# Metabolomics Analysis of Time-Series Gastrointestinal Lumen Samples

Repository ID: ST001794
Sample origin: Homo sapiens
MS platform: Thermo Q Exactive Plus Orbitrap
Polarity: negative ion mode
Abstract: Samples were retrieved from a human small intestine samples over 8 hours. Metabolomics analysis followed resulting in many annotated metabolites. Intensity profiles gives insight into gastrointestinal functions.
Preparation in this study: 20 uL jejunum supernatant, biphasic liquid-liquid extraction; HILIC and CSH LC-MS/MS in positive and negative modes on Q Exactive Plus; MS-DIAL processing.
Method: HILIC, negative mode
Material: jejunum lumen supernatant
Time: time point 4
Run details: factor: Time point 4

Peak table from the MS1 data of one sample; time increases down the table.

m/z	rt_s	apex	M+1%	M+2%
103.038	239	9.8e4	-	-
101.932	240	3.6e5	-	-
431.191	240	2.8e5	25	-
421.162	240	1.9e5	21	31
98.938	240	1.5e5	-	-
87.007	241	1.1e5	-	-
71.012	241	8.6e4	-	-
117.018	241	5.4e5	-	-
112.984	241	4.6e5	-	-
126.903	241	1.6e5	-	-
99.924	242	9.6e4	-	-
311.168	242	2.1e5	-	-
96.958	242	1.2e5	-	-
122.023	242	1.6e5	7	-
126.903	242	1.6e5	-	-
65.013	243	2.0e5	-	-
142.997	243	1.9e5	-	-
73.028	243	1.1e5	-	-
126.903	243	1.6e5	-	-
213.016	243	1.2e5	-	-
297.152	243	8.4e4	-	-
177.039	243	1.5e5	9	-
465.320	243	9.2e4	-	-
101.932	244	3.6e5	-	-
167.835	244	3.6e5	-	-
73.028	244	2.2e5	-	-
132.866	244	4.4e5	-	-
65.013	244	2.0e5	-	-
132.866	245	4.1e5	-	-
87.007	245	1.0e5	-	-
112.984	246	4.9e5	-	-
99.007	246	3.6e5	4	-
73.028	247	3.8e5	5	-
216.943	247	1.2e5	-	-
174.976	247	1.1e5	-	-
99.007	247	3.4e5	-	-
134.893	247	2.0e5	-	-
73.028	248	4.0e5	-	-
101.932	248	3.6e5	-	-
99.007	248	3.3e5	-	-
413.144	248	1.9e5	-	-
403.115	248	9.2e4	-	-
65.013	248	2.6e5	-	-
265.056	249	3.2e5	10	-
255.027	249	2.9e5	9	-
134.893	249	1.6e5	-	-
116.919	249	1.4e5	-	-
274.059	249	1.0e5	12	-
238.082	249	6.1e5	-	-
142.997	249	2.7e5	-	-
101.932	250	3.3e5	-	-
169.049	250	1.1e5	10	-
87.007	250	1.1e5	-	-
132.866	250	4.4e5	-	-
65.013	250	2.0e5	-	-
116.927	251	4.4e5	-	-
129.018	251	3.3e5	-	-
101.932	251	3.1e5	-	-
132.866	253	4.5e5	-	-
255.113	253	3.5e5	-	-
142.997	253	3.0e5	-	-
116.024	254	1.3e5	5	-
101.932	254	3.1e5	-	-
129.018	254	3.6e5	-	-
71.012	254	1.3e5	-	-
149.044	255	2.3e5	-	-
65.013	255	2.3e5	-	-
113.023	255	2.0e5	-	-
131.033	255	2.0e5	-	-
85.028	256	1.8e5	-	-
134.893	256	1.6e5	-	-
87.007	256	1.2e5	-	-
208.985	256	1.1e5	-	-
132.866	256	5.1e5	-	-
213.016	256	1.4e5	-	-
101.932	257	3.3e5	-	-
159.028	257	1.0e5	-	-
116.927	257	4.8e5	-	-
139.002	257	4.1e5	-	-
191.055	257	1.3e5	-	-
119.033	258	2.1e5	-	-
177.036	258	1.7e5	-	-
101.023	258	5.5e5	-	-
101.932	258	3.4e5	-	-
253.018	259	1.3e5	-	-
121.028	259	9.6e4	-	-
112.984	259	5.5e5	-	-
116.927	259	5.1e5	-	-
84.007	259	1.9e5	4	-
174.044	259	1.1e5	-	-
157.030	259	8.7e4	-	-
175.040	259	4.2e5	7	-
119.033	259	2.8e5	3	-
306.087	259	2.0e5	-	-
126.903	259	1.9e5	-	-
72.992	259	1.7e5	-	-
96.958	259	1.0e5	-	-
484.127	259	9.3e4	24	-
75.007	259	9.1e4	-	-
85.028	260	5.4e5	-	-
65.013	260	2.9e5	-	-
87.007	260	1.3e5	-	-
196.053	260	9.6e4	-	-
101.023	260	5.6e5	-	-
111.007	260	1.4e5	-	-
289.056	260	1.0e5	19	-
132.866	261	6.5e5	-	-
134.893	261	2.1e5	-	-
165.018	261	1.9e5	-	-
255.821	261	1.6e5	-	-
197.044	261	1.1e5	-	-
377.109	261	8.5e4	-	-
126.903	262	2.0e5	-	-
111.007	262	1.3e5	-	-
67.017	262	1.0e5	-	-
100.002	262	1.1e5	-	-
132.866	262	5.6e5	-	-
126.903	262	1.9e5	-	-
162.838	263	1.2e5	-	-
197.030	263	8.7e4	-	-
101.023	263	3.6e5	-	-
140.984	263	1.0e5	-	-
65.013	264	1.9e5	-	-
257.818	264	1.5e5	-	-
140.985	265	1.1e5	-	-
197.807	265	3.5e5	-	-
243.076	265	3.1e5	18	-
195.809	265	2.8e5	-	-
199.804	265	1.7e5	-	-
341.123	266	2.0e5	19	-
131.033	266	4.6e5	-	-
210.087	266	1.1e5	12	13
72.992	267	2.0e5	-	-
484.283	267	1.6e5	30	34
347.097	268	4.0e5	15	3
177.039	268	2.5e5	7	-
72.992	268	1.9e5	-	-
206.045	268	1.2e5	-	-
224.067	268	1.1e5	13	-
98.938	268	1.0e5	-	-
115.019	268	1.0e5	-	-
132.866	269	6.2e5	-	-
71.012	269	3.5e5	-	-
258.047	269	1.2e5	-	-
391.111	269	4.7e5	12	-
72.992	269	2.0e5	-	-
381.985	269	1.9e5	18	-
196.048	269	1.5e5	-	-
296.063	269	1.4e5	11	-
78.917	269	1.1e5	-	-
287.040	270	5.7e5	12	3
644.365	270	2.5e5	35	7
80.915	270	2.1e5	-	-
243.050	270	1.9e5	15	-
175.023	270	5.0e5	8	-
115.919	270	5.9e5	-	-
178.814	270	3.9e5	-	-
176.816	270	2.5e5	-	-
180.811	270	1.8e5	-	-
213.783	270	1.5e5	-	-
215.780	270	1.0e5	-	-
305.050	270	9.3e4	-	-
259.730	271	2.5e5	-	-
241.757	271	2.0e5	-	-
238.076	271	1.4e5	-	-
243.754	271	1.3e5	-	-
255.735	271	9.4e4	-	-
274.978	271	5.3e5	7	98
142.997	271	2.5e5	-	-
257.733	271	2.3e5	-	-
228.971	271	1.2e5	-	-
239.759	271	1.0e5	-	-
366.966	272	5.6e5	14	101
285.707	272	2.4e5	-	-
230.968	272	1.2e5	-	-
283.709	272	8.4e4	-	-
99.007	272	5.6e5	-	-
528.231	272	4.8e5	29	87
287.704	272	2.1e5	-	-
265.851	272	1.1e5	-	-
111.007	272	4.5e5	-	-
331.654	272	2.9e5	-	-
329.656	272	2.7e5	-	-
333.652	272	1.5e5	-	-
267.849	272	1.2e5	-	-
345.717	272	9.4e4	-	-
203.902	273	1.3e5	-	-
241.766	273	9.7e4	-	-
327.658	273	8.9e4	-	-
158.843	273	2.9e5	-	-
162.839	273	2.7e5	-	-
83.012	273	2.0e5	-	-
207.897	273	1.3e5	-	-
177.868	273	1.2e5	-	-
124.923	273	1.1e5	-	-
245.762	273	1.0e5	-	-
391.665	273	9.7e4	-	-
389.667	273	8.6e4	-	-
301.682	274	6.7e5	-	-
180.841	274	6.2e5	-	-
